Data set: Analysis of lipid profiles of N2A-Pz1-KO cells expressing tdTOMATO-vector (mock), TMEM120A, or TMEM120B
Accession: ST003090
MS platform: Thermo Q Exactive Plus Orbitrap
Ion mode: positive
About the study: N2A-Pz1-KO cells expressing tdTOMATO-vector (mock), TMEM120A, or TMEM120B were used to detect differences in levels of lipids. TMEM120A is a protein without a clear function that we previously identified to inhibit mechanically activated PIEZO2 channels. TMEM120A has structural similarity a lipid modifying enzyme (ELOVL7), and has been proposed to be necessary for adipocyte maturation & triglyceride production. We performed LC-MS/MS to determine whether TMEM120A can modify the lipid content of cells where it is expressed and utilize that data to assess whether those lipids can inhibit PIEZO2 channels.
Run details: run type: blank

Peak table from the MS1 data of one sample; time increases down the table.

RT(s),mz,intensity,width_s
555,333.2421,1.7e4,27
555,348.3469,1.4e4,11
555,323.2550,5.6e4,25
555,313.3653,2.2e4,12
555,565.4105,1.8e4,12
555,320.2428,1.6e4,9
556,543.3976,2.0e4,12
556,381.2606,1.7e4,16
556,492.3680,1.4e4,7
556,307.2626,2.4e4,8
556,394.2948,2.1e4,26
556,320.3155,1.8e4,19
556,391.3606,1.5e4,11
557,362.3260,4.7e4,16
557,352.2816,3.9e4,11
557,402.3745,3.7e4,12
557,339.1950,1.6e4,20
557,340.2479,5.1e4,15
557,342.3079,1.9e4,54
557,329.1719,1.4e4,16
558,402.3209,1.9e4,36
558,521.3844,1.9e4,11
558,409.3138,1.6e4,12
558,539.3412,1.5e4,11
558,327.2525,2.3e4,27
558,544.3842,2.2e4,18
558,340.2536,1.8e4,24
559,335.2982,2.2e4,12
559,343.1876,5.8e4,13
559,440.3731,3.1e4,15
559,397.2006,2.1e4,13
559,431.2386,2.1e4,11
559,521.8862,1.3e4,10
560,532.4067,4.0e4,11
560,371.2983,2.3e4,18
560,339.2357,3.3e4,11
560,331.3034,3.0e4,13
560,375.2500,1.9e4,21
560,422.3260,1.7e4,18
560,577.3351,1.6e4,12
